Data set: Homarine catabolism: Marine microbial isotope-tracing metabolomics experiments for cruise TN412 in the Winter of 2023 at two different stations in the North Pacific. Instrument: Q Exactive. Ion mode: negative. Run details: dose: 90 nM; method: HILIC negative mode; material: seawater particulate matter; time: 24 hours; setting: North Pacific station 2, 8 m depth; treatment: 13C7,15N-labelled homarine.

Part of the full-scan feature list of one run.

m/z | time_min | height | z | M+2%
176.932 | 15.50 | 1.1e5 | - | -
61.017 | 15.52 | 3.3e5 | - | -
134.054 | 15.52 | 5.4e4 | - | -
128.967 | 15.53 | 1.6e5 | - | -
194.930 | 15.55 | 1.3e5 | - | -
218.068 | 15.55 | 5.7e4 | - | -
183.067 | 15.56 | 1.5e5 | - | -
61.998 | 15.56 | 9.6e4 | - | -
229.084 | 15.56 | 7.8e4 | - | -
224.094 | 15.56 | 6.1e4 | - | -
61.036 | 15.58 | 8.0e4 | - | -
234.923 | 15.58 | 4.6e4 | - | -
268.899 | 15.61 | 4.6e4 | - | -
68.024 | 15.61 | 4.3e4 | - | -
104.024 | 15.63 | 1.9e5 | - | -
140.046 | 15.63 | 1.8e5 | - | -
110.043 | 15.63 | 1.8e5 | - | -
94.040 | 15.63 | 1.1e5 | - | -
85.040 | 15.63 | 1.0e5 | - | -
72.992 | 15.63 | 8.6e4 | - | -
101.034 | 15.63 | 8.6e4 | - | -
100.003 | 15.63 | 6.9e4 | - | -
96.032 | 15.63 | 5.8e4 | - | -
220.084 | 15.63 | 5.2e4 | - | -
189.041 | 15.63 | 4.1e4 | - | -
73.016 | 15.64 | 3.0e5 | - | -
176.057 | 15.64 | 9.5e4 | - | -
167.057 | 15.64 | 6.2e4 | - | -
192.089 | 15.64 | 5.2e4 | - | -
126.019 | 15.64 | 4.0e4 | - | -
158.035 | 15.66 | 1.1e5 | - | -
176.046 | 15.66 | 9.8e4 | - | -
155.035 | 15.66 | 9.1e4 | - | -
121.028 | 15.66 | 7.0e4 | - | -
92.013 | 15.66 | 5.9e4 | - | -
189.078 | 15.67 | 3.9e5 | - | -
61.017 | 15.67 | 2.9e5 | - | -
152.046 | 15.67 | 2.6e5 | - | -
120.019 | 15.67 | 2.0e5 | - | -
135.067 | 15.67 | 1.6e5 | - | -
84.044 | 15.67 | 9.3e4 | - | -
148.062 | 15.67 | 8.3e4 | - | -
99.055 | 15.67 | 7.1e4 | - | -
187.073 | 15.67 | 6.1e4 | - | -
201.089 | 15.67 | 6.0e4 | - | -
168.041 | 15.67 | 5.6e4 | - | -
100.998 | 15.67 | 5.1e4 | - | -
109.051 | 15.67 | 5.0e4 | - | -
187.081 | 15.67 | 4.9e4 | - | -
117.028 | 15.67 | 4.8e4 | - | -
214.081 | 15.71 | 1.1e5 | - | -
83.993 | 15.71 | 4.4e4 | - | -
96.008 | 15.72 | 2.4e5 | - | -
164.046 | 15.72 | 2.4e5 | - | -
134.981 | 15.72 | 1.6e5 | - | -
97.003 | 15.72 | 1.1e5 | - | -
192.077 | 15.72 | 6.5e4 | - | -
69.016 | 15.72 | 6.3e4 | - | -
80.024 | 15.72 | 5.9e4 | - | -
219.088 | 15.72 | 5.8e4 | - | -
153.066 | 15.72 | 5.8e4 | - | -
240.089 | 15.72 | 5.4e4 | - | -
122.024 | 15.72 | 5.2e4 | - | -
176.065 | 15.72 | 4.9e4 | - | -
108.027 | 15.72 | 4.4e4 | - | -
131.060 | 15.72 | 4.1e4 | - | -
199.073 | 15.74 | 7.5e4 | - | -
196.062 | 15.76 | 1.1e5 | - | -
61.027 | 15.76 | 8.9e4 | - | -
135.019 | 15.76 | 7.9e4 | - | -
64.005 | 15.76 | 7.4e4 | - | -
241.084 | 15.76 | 7.3e4 | - | -
123.038 | 15.76 | 7.0e4 | - | -
141.066 | 15.76 | 6.0e4 | - | -
178.073 | 15.76 | 5.7e4 | - | -
227.105 | 15.76 | 5.4e4 | - | -
149.082 | 15.76 | 5.1e4 | - | -
148.112 | 15.76 | 4.9e4 | - | -
246.100 | 15.76 | 4.9e4 | - | -
109.003 | 15.76 | 4.8e4 | - | -
188.046 | 15.76 | 4.6e4 | - | -
160.051 | 15.77 | 2.8e5 | - | -
137.035 | 15.77 | 2.5e5 | - | -
117.020 | 15.77 | 2.0e5 | - | -
84.019 | 15.77 | 1.9e5 | - | -
139.050 | 15.77 | 1.8e5 | - | -
184.062 | 15.77 | 1.8e5 | - | -
160.062 | 15.77 | 1.6e5 | - | -
76.969 | 15.77 | 1.6e5 | - | -
185.083 | 15.77 | 1.3e5 | - | -
127.050 | 15.77 | 1.3e5 | - | -
191.093 | 15.77 | 1.3e5 | - | -
228.089 | 15.77 | 1.2e5 | - | -
179.057 | 15.77 | 1.1e5 | - | -
205.073 | 15.77 | 1.1e5 | - | -
169.051 | 15.77 | 1.1e5 | - | -
112.039 | 15.77 | 1.0e5 | - | -
199.062 | 15.77 | 1.0e5 | - | -
204.089 | 15.77 | 9.2e4 | - | -
132.019 | 15.77 | 9.0e4 | - | -
112.051 | 15.77 | 6.9e4 | - | -
203.057 | 15.77 | 6.3e4 | - | -
186.067 | 15.77 | 6.1e4 | - | -
232.084 | 15.77 | 5.9e4 | - | -
197.083 | 15.77 | 5.6e4 | - | -
146.046 | 15.77 | 5.5e4 | - | -
152.082 | 15.77 | 5.1e4 | - | -
151.070 | 15.77 | 5.0e4 | - | -
127.014 | 15.77 | 4.5e4 | - | -
179.093 | 15.77 | 4.3e4 | - | -
134.960 | 15.77 | 4.2e4 | - | -
104.024 | 15.79 | 1.8e5 | - | -
143.035 | 15.79 | 1.1e5 | - | -
225.089 | 15.79 | 1.1e5 | - | -
117.045 | 15.79 | 1.1e5 | - | -
211.073 | 15.79 | 8.5e4 | - | -
170.046 | 15.79 | 5.9e4 | - | -
136.014 | 15.79 | 4.9e4 | - | -
181.051 | 15.79 | 4.7e4 | - | -
133.040 | 15.80 | 2.8e5 | - | -
193.073 | 15.80 | 1.4e5 | - | -
226.073 | 15.80 | 8.2e4 | - | -
162.030 | 15.80 | 7.0e4 | - | -
182.047 | 15.80 | 6.3e4 | - | -
141.020 | 15.80 | 5.4e4 | - | -
153.030 | 15.80 | 5.0e4 | - | -
244.084 | 15.80 | 4.8e4 | - | -
182.056 | 15.80 | 4.4e4 | - | -
252.100 | 15.80 | 4.4e4 | - | -
110.071 | 15.80 | 4.2e4 | - | -
61.027 | 15.82 | 6.9e4 | - | -
257.116 | 15.82 | 4.6e4 | - | -
135.055 | 15.83 | 2.2e5 | - | -
119.043 | 15.83 | 8.2e4 | - | -
172.070 | 15.83 | 7.5e4 | - | -
239.105 | 15.83 | 7.3e4 | - | -
131.043 | 15.83 | 7.2e4 | - | -
255.100 | 15.83 | 6.8e4 | - | -
124.014 | 15.83 | 6.0e4 | - | -
217.073 | 15.83 | 5.3e4 | - | -
102.055 | 15.83 | 5.0e4 | - | -
175.024 | 15.87 | 1.1e5 | - | -
212.236 | 15.88 | 4.3e4 | - | -
121.028 | 15.93 | 1.1e5 | - | -
182.056 | 15.94 | 4.4e4 | - | -
181.051 | 15.94 | 4.2e4 | - | -
80.024 | 15.94 | 4.2e4 | - | -
191.057 | 15.96 | 1.4e5 | - | -
178.061 | 15.96 | 1.3e5 | - | -
123.067 | 15.96 | 8.6e4 | - | -
64.005 | 15.96 | 7.1e4 | - | -
119.048 | 15.96 | 5.3e4 | - | -
240.089 | 15.96 | 4.8e4 | - | -
187.073 | 15.96 | 4.2e4 | - | -
200.057 | 15.98 | 8.7e4 | - | -
198.956 | 15.98 | 7.4e4 | - | -
218.068 | 15.98 | 5.9e4 | - | -
168.077 | 15.98 | 5.7e4 | - | -
121.028 | 15.99 | 1.0e5 | - | -
174.940 | 15.99 | 6.3e4 | - | -
171.138 | 15.99 | 4.9e4 | - | -
110.037 | 15.99 | 4.7e4 | - | -
242.105 | 16.01 | 6.1e4 | - | -
155.045 | 16.01 | 5.6e4 | - | -
94.992 | 16.01 | 4.5e4 | - | -
139.061 | 16.01 | 4.3e4 | - | -
230.068 | 16.01 | 4.2e4 | - | -
215.068 | 16.01 | 4.1e4 | - | -
163.070 | 16.01 | 4.1e4 | - | -
117.020 | 16.02 | 1.2e5 | - | -
132.039 | 16.04 | 5.4e4 | - | -
71.013 | 16.04 | 5.1e4 | - | -
122.054 | 16.07 | 4.3e4 | - | -
69.016 | 16.09 | 4.9e4 | - | -
126.019 | 16.09 | 4.3e4 | - | -
241.084 | 16.10 | 7.8e4 | - | -
164.057 | 16.10 | 6.0e4 | - | -
146.046 | 16.10 | 6.0e4 | - | -
137.071 | 16.10 | 5.1e4 | - | -
83.032 | 16.10 | 4.8e4 | - | -
215.094 | 16.13 | 4.8e4 | - | -
61.002 | 16.15 | 1.8e5 | - | -
98.966 | 16.15 | 6.3e4 | - | -
214.081 | 16.19 | 1.1e5 | - | -
127.014 | 16.19 | 5.3e4 | - | -
66.017 | 16.19 | 5.2e4 | - | -
168.077 | 16.19 | 5.0e4 | - | -
96.019 | 16.19 | 4.5e4 | - | -
61.017 | 16.21 | 2.7e5 | - | -
85.003 | 16.21 | 5.4e4 | - | -
240.871 | 16.22 | 1.0e5 | - | -
61.001 | 16.24 | 4.0e5 | - | -
234.872 | 16.24 | 7.3e4 | - | -
237.871 | 16.24 | 6.2e4 | - | -
236.870 | 16.26 | 5.4e4 | - | -
61.003 | 16.27 | 1.1e5 | - | -
242.873 | 16.27 | 4.0e4 | - | -
238.870 | 16.29 | 7.2e4 | - | -
162.893 | 16.29 | 4.4e4 | - | -
174.974 | 16.33 | 4.9e4 | - | -
214.082 | 16.35 | 1.0e5 | - | -
141.965 | 16.35 | 4.3e4 | - | -
61.027 | 16.37 | 7.5e4 | - | -
115.050 | 16.37 | 4.5e4 | - | -
167.057 | 16.38 | 5.5e4 | - | -
99.055 | 16.38 | 5.1e4 | - | -
92.013 | 16.41 | 4.1e4 | - | -
238.948 | 16.43 | 5.2e4 | - | -
134.894 | 16.43 | 4.6e4 | - | -
207.953 | 16.44 | 4.1e4 | - | -
188.954 | 16.51 | 4.4e4 | - | -
94.963 | 16.52 | 5.1e4 | - | -
229.084 | 16.54 | 5.8e4 | - | -
189.041 | 16.54 | 4.6e4 | - | -
140.046 | 16.56 | 1.6e5 | - | -
98.035 | 16.56 | 1.6e5 | - | -
138.030 | 16.56 | 1.2e5 | - | -
107.037 | 16.56 | 1.2e5 | - | -
193.073 | 16.56 | 1.1e5 | - | -
180.077 | 16.56 | 7.3e4 | - | -
213.089 | 16.56 | 7.0e4 | - | -
96.019 | 16.56 | 6.2e4 | - | -
92.013 | 16.56 | 5.9e4 | - | -
96.044 | 16.56 | 5.3e4 | - | -
188.093 | 16.56 | 5.1e4 | - | -
151.070 | 16.56 | 4.8e4 | - | -
218.105 | 16.56 | 4.8e4 | - | -
146.046 | 16.56 | 4.6e4 | - | -
185.046 | 16.56 | 4.1e4 | - | -
182.046 | 16.57 | 6.2e4 | - | -
112.050 | 16.57 | 5.3e4 | - | -
141.066 | 16.57 | 5.1e4 | - | -
118.003 | 16.57 | 4.5e4 | - | -
110.037 | 16.57 | 4.4e4 | - | -
131.060 | 16.57 | 4.1e4 | - | -
199.073 | 16.59 | 5.4e4 | - | -
76.990 | 16.60 | 4.3e5 | - | -
61.002 | 16.60 | 1.6e5 | - | -
123.067 | 16.60 | 5.3e4 | - | -
125.071 | 16.60 | 5.2e4 | - | -
177.041 | 16.60 | 5.2e4 | - | -
149.082 | 16.60 | 4.7e4 | - | -
79.029 | 16.63 | 1.1e5 | - | -
94.003 | 16.63 | 1.1e5 | - | -
207.088 | 16.63 | 5.1e4 | - | -
249.970 | 16.63 | 5.0e4 | - | -
238.948 | 16.63 | 4.8e4 | - | -
93.019 | 16.63 | 4.6e4 | - | -
187.073 | 16.63 | 4.3e4 | - | -
218.068 | 16.63 | 4.2e4 | - | -
61.017 | 16.65 | 2.7e5 | - | -
61.036 | 16.65 | 7.7e4 | - | -
173.977 | 16.65 | 4.5e4 | - | -
153.030 | 16.65 | 4.4e4 | - | -
61.037 | 16.66 | 4.9e4 | - | -
149.962 | 16.68 | 5.5e4 | - | -
134.894 | 16.68 | 4.4e4 | - | -
139.061 | 16.70 | 4.4e4 | - | -
257.116 | 16.70 | 4.2e4 | - | -
132.039 | 16.73 | 5.3e4 | - | -
149.071 | 16.73 | 4.7e4 | - | -
263.911 | 16.73 | 4.4e4 | - | -
194.905 | 16.77 | 9.7e4 | - | -
190.062 | 16.77 | 4.6e4 | - | -
118.926 | 16.81 | 5.3e4 | - | -
148.112 | 16.81 | 4.0e4 | - | -
69.016 | 16.82 | 5.1e4 | - | -
99.925 | 16.84 | 6.3e4 | - | -
214.081 | 16.85 | 1.5e5 | - | -
211.912 | 16.85 | 4.8e4 | - | -
115.050 | 16.85 | 4.6e4 | - | -
226.073 | 16.85 | 4.2e4 | - | -
96.019 | 16.85 | 4.1e4 | - | -
157.011 | 16.88 | 4.5e4 | - | -
255.100 | 16.88 | 4.4e4 | - | -
61.001 | 16.90 | 3.1e5 | - | -
61.017 | 16.90 | 2.6e5 | - | -
168.077 | 16.90 | 4.8e4 | - | -
80.011 | 16.91 | 4.6e4 | - | -
96.976 | 16.91 | 4.2e4 | - | -
172.976 | 16.93 | 1.4e5 | - | -
174.974 | 16.93 | 4.0e4 | - | -
212.017 | 16.94 | 4.6e4 | - | -
100.984 | 16.99 | 1.3e5 | - | -
188.954 | 17.01 | 4.8e4 | - | -
261.913 | 17.01 | 4.3e4 | - | -
61.036 | 17.08 | 6.6e4 | - | -
112.998 | 17.08 | 5.3e4 | - | -
214.933 | 17.08 | 4.8e4 | - | -
238.949 | 17.08 | 4.6e4 | - | -
61.002 | 17.10 | 1.7e5 | - | -
117.928 | 17.10 | 1.5e5 | - | -
61.027 | 17.10 | 7.1e4 | - | -
134.894 | 17.13 | 4.1e4 | - | -
141.066 | 17.15 | 4.9e4 | - | -
190.062 | 17.15 | 4.2e4 | - | -
249.970 | 17.21 | 4.5e4 | - | -
192.077 | 17.21 | 4.3e4 | - | -
61.017 | 17.24 | 2.4e5 | - | -
61.036 | 17.24 | 7.5e4 | - | -
232.084 | 17.25 | 6.1e4 | - | -
188.094 | 17.25 | 4.7e4 | - | -
134.981 | 17.29 | 2.1e5 | 1 | -
241.084 | 17.29 | 5.1e4 | - | -
92.013 | 17.29 | 4.2e4 | - | -
61.027 | 17.30 | 5.8e4 | - | -
199.073 | 17.30 | 4.7e4 | - | -
61.004 | 17.32 | 6.2e4 | - | -
89.023 | 17.32 | 5.5e4 | - | -
148.112 | 17.32 | 4.1e4 | - | -
107.037 | 17.33 | 7.3e4 | - | -
190.062 | 17.33 | 5.7e4 | - | -
123.038 | 17.33 | 4.3e4 | - | -
220.944 | 17.35 | 4.5e4 | - | -
140.965 | 17.36 | 1.6e5 | - | -
61.115 | 17.40 | 1.3e5 | - | -
80.916 | 17.40 | 5.8e4 | - | -
182.056 | 17.40 | 4.5e4 | - | -
209.009 | 17.43 | 2.4e5 | - | -
165.019 | 17.43 | 1.0e5 | - | -
176.057 | 17.43 | 8.0e4 | - | -
155.045 | 17.43 | 6.4e4 | - | -
229.084 | 17.43 | 6.2e4 | - | -
141.030 | 17.43 | 5.9e4 | - | -
211.073 | 17.43 | 5.3e4 | - | -
218.104 | 17.43 | 5.3e4 | - | -
207.953 | 17.43 | 5.3e4 | - | -
131.043 | 17.43 | 5.0e4 | - | -
220.084 | 17.43 | 5.0e4 | - | -
242.105 | 17.43 | 4.6e4 | - | -
168.041 | 17.43 | 4.6e4 | - | -
239.105 | 17.43 | 4.4e4 | - | -
163.050 | 17.43 | 4.4e4 | - | -
109.003 | 17.43 | 4.3e4 | - | -
80.024 | 17.43 | 4.3e4 | - | -
141.066 | 17.43 | 4.1e4 | - | -
76.987 | 17.44 | 3.4e5 | - | -
117.020 | 17.44 | 1.0e5 | - | -
203.057 | 17.44 | 5.3e4 | - | -
167.057 | 17.44 | 5.2e4 | - | -
241.084 | 17.44 | 5.2e4 | - | -
217.073 | 17.44 | 5.0e4 | - | -
208.949 | 17.44 | 4.8e4 | - | -
207.088 | 17.44 | 4.7e4 | - | -
212.236 | 17.44 | 4.4e4 | - | -
61.017 | 17.46 | 3.0e5 | - | -
121.028 | 17.46 | 1.0e5 | - | -
283.264 | 17.46 | 7.8e4 | - | -
226.073 | 17.46 | 5.0e4 | - | -
222.929 | 17.46 | 4.4e4 | - | -
211.912 | 17.46 | 4.4e4 | - | -
85.003 | 17.47 | 4.2e4 | - | -
109.941 | 17.49 | 8.0e4 | - | -
138.019 | 17.51 | 4.2e4 | - | -
220.944 | 17.52 | 4.6e4 | - | -
119.048 | 17.54 | 5.3e4 | - | -
218.068 | 17.54 | 5.2e4 | - | -
61.036 | 17.55 | 5.9e4 | - | -
119.035 | 17.55 | 4.2e4 | - | -
199.073 | 17.57 | 4.8e4 | - | -
128.034 | 17.57 | 4.3e4 | - | -
174.974 | 17.58 | 5.0e4 | - | -
118.004 | 17.58 | 4.8e4 | - | -
242.105 | 17.58 | 4.3e4 | - | -
178.073 | 17.58 | 4.1e4 | - | -
123.067 | 17.60 | 4.5e4 | - | -
137.054 | 17.61 | 6.4e4 | - | -
185.046 | 17.61 | 4.7e4 | - | -
69.016 | 17.61 | 4.2e4 | - | -
133.984 | 17.63 | 1.9e5 | - | -
137.940 | 17.63 | 1.5e5 | - | -
108.038 | 17.63 | 1.1e5 | - | -
188.094 | 17.63 | 6.3e4 | - | -
121.059 | 17.63 | 6.1e4 | - | -
135.944 | 17.64 | 3.7e5 | - | -
194.905 | 17.64 | 1.8e5 | - | -
214.080 | 17.64 | 1.4e5 | - | -
99.925 | 17.64 | 1.1e5 | - | -
114.933 | 17.64 | 9.9e4 | - | -
118.926 | 17.64 | 6.2e4 | - | -
117.928 | 17.66 | 2.7e5 | - | -
134.894 | 17.66 | 5.8e4 | - | -
94.963 | 17.66 | 4.9e4 | - | -
61.003 | 17.68 | 8.0e4 | - | -
61.027 | 17.68 | 6.5e4 | - | -
215.009 | 17.68 | 5.9e4 | - | -
212.236 | 17.68 | 4.1e4 | - | -
135.038 | 17.69 | 4.5e4 | - | -
214.933 | 17.69 | 4.5e4 | - | -
160.070 | 17.74 | 4.4e4 | - | -
184.937 | 17.77 | 5.8e4 | - | -
208.949 | 17.78 | 7.2e4 | - | -
188.094 | 17.78 | 5.2e4 | - | -
103.029 | 17.78 | 4.3e4 | - | -
121.059 | 17.80 | 5.9e4 | - | -
93.028 | 17.80 | 4.7e4 | - | -
89.023 | 17.81 | 5.2e4 | - | -
149.082 | 17.81 | 4.1e4 | - | -
173.977 | 17.86 | 4.1e4 | - | -
104.024 | 17.88 | 1.5e5 | - | -
